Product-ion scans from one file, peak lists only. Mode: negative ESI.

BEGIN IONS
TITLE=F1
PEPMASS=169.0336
50.0110 256
66.0107 480
67.0184 999
68.0218 650
69.0160 791
112.9558 369
113.9552 96
123.8850 44
132.8679 50
134.8653 164
140.9503 70
END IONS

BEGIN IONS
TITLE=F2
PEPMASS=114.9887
70.9986 113
86.9938 294
99.9259 89
102.9888 999
END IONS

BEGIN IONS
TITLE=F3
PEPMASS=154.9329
56.4750 316
69.9510 999
80.5054 329
88.0657 360
END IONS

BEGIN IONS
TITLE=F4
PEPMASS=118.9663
64.2339 154
70.1856 403
71.7023 188
90.9710 999
98.3920 159
98.5599 159
101.6591 167
END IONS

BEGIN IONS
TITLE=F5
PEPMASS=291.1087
58.0093 407
68.0082 391
81.0345 548
83.0500 822
102.1037 429
135.0444 711
148.1189 367
162.8932 999
252.1701 423
END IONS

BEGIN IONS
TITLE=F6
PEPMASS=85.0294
52.6805 84
69.2449 999
78.0515 82
85.0294 574
END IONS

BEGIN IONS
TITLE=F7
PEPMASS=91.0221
59.9668 107
74.9905 999
91.0222 105
END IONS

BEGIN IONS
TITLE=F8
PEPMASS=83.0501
70.3045 84
70.5520 85
81.0344 999
83.0500 344
END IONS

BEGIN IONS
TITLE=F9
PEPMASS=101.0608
55.8456 114
57.5925 120
60.7501 125
69.7735 537
71.7038 145
91.6715 143
101.0606 999
END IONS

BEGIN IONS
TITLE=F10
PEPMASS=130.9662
69.1767 136
90.9711 69
118.9663 999
END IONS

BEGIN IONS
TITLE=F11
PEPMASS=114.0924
59.3401 130
61.1482 117
69.6057 735
69.7335 999
69.9518 115
91.0432 125
END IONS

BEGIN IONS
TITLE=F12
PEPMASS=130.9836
69.2414 94
90.9715 61
118.9664 999
END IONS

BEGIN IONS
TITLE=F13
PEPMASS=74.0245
70.0559 46
70.0822 41
74.0245 999
END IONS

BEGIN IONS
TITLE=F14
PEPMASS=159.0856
74.0244 999
75.0278 361
76.0287 49
99.0643 22
114.0922 29
115.0957 95
159.0859 111
END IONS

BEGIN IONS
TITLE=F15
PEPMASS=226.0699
74.0245 829
114.0922 66
158.0822 999
183.1134 87
END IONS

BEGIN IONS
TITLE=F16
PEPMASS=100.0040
56.0136 316
69.9539 943
100.0039 999
END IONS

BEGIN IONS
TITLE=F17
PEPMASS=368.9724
79.9572 53
93.0345 312
172.9913 999
END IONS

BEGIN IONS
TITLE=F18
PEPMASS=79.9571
69.9413 34
79.9572 999
END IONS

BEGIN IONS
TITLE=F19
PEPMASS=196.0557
69.0114 138
140.9511 51
158.8465 22
160.8421 999
181.0324 130
196.0563 149
END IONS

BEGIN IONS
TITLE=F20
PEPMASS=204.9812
125.0243 999
204.9812 95
END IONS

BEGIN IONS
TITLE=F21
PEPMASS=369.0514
79.9571 64
93.0345 343
172.9913 999
END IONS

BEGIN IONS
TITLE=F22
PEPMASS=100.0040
59.3508 269
63.0279 333
68.7720 296
71.7146 447
87.8608 316
100.0038 999
END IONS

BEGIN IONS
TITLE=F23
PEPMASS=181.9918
69.7729 18
105.9601 16
181.9916 999
END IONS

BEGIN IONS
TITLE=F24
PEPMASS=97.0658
69.1109 45
78.9589 999
END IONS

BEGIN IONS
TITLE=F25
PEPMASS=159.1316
62.0389 974
70.0990 999
113.9998 686
115.8643 736
END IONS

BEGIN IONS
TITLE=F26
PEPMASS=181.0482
54.0571 104
81.0344 999
137.0951 124
138.0552 152
138.0645 175
END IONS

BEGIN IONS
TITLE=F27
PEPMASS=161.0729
115.0765 967
117.0810 999
161.0709 552
END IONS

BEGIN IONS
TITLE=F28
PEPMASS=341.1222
115.0764 405
159.0663 999
181.0483 69
341.1227 106
END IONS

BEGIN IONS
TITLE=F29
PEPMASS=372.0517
184.0194 21
185.9986 19
187.0064 59
212.9856 125
225.0589 55
228.0091 496
229.0142 19
230.9965 140
247.9981 21
269.0475 169
271.9988 294
285.0809 22
313.0385 138
372.0519 999
END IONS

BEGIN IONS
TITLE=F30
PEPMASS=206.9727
75.0030 164
118.9931 783
162.9830 999
206.9730 188
END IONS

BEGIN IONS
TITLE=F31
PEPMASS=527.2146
52.2893 190
60.2050 221
70.3702 999
71.6838 166
91.6231 186
102.7894 172
109.9503 179
198.5608 162
200.0896 210
244.7142 169
474.4358 177
END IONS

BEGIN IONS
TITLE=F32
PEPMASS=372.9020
63.9863 865
85.1076 736
146.9616 853
148.1090 674
174.9561 987
214.9880 810
261.9612 999
324.0041 751
324.0424 684
END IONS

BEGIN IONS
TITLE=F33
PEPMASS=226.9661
68.9404 101
70.0773 61
86.9936 41
102.9884 74
114.9887 237
116.9863 36
130.9835 999
131.9845 103
132.9810 224
146.0603 32
158.9784 870
159.9798 84
160.9756 174
163.1945 32
END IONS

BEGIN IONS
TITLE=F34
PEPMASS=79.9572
69.0868 5
69.9946 33
79.9571 999
END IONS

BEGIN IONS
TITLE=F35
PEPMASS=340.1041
121.9250 872
195.0489 999
229.1561 846
334.3915 925
END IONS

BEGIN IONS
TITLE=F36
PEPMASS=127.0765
54.4688 105
70.1907 121
70.3831 779
71.7175 178
72.4864 111
90.7587 101
92.1454 116
97.1650 154
111.3902 118
112.9011 118
127.0764 999
END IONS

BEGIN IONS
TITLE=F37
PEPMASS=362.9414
54.9338 80
70.0952 297
95.1287 84
95.8589 87
130.9835 353
135.0667 96
158.9784 999
226.9670 153
337.1051 88
END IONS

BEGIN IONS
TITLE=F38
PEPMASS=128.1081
50.9071 595
56.9675 500
128.1082 999
END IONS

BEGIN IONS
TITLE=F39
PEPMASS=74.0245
57.0398 9
69.4522 55
70.9577 7
74.0245 999
END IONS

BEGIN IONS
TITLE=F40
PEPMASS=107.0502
51.0520 52
65.3063 62
69.4857 462
72.8449 50
84.6691 49
86.1672 52
107.0502 999
END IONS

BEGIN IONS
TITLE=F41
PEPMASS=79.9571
71.7163 34
76.3702 38
79.9571 999
END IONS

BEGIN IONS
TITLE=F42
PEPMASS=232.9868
97.0119 999
112.9858 535
151.1124 22
164.9996 25
END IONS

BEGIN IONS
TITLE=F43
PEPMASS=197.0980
61.9878 109
78.9586 31
96.0864 134
96.9610 250
112.9560 255
124.9562 40
134.8656 50
140.9509 479
152.0760 27
152.9511 56
160.8420 329
162.8391 999
168.9454 40
197.0997 41
END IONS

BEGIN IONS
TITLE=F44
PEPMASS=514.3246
61.9879 999
END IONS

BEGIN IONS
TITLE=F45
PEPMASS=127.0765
50.8473 586
51.4766 570
60.4601 509
71.2949 999
71.7198 730
76.9525 564
79.1997 615
93.6466 536
97.0961 512
END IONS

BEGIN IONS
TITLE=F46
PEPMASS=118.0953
50.6246 64
53.3425 70
54.3302 67
71.7165 331
73.5050 54
85.7515 71
100.9257 604
106.3177 52
118.0954 999
END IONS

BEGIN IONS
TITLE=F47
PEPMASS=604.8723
64.9665 999
131.8848 869
178.1100 885
314.1140 784
456.8827 968
492.1351 907
595.9440 915
END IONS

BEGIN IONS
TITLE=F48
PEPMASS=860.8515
208.8455 440
210.8421 961
218.8744 540
232.8976 389
248.9608 490
266.8045 382
268.8010 999
270.7986 407
276.8353 502
278.8307 429
288.8591 593
308.9176 358
316.9486 601
384.7939 350
END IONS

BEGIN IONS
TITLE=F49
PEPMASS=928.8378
204.8280 807
272.1613 875
788.9273 971
850.6521 999
END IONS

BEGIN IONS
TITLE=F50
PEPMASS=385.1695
96.9599 999
385.1697 571
END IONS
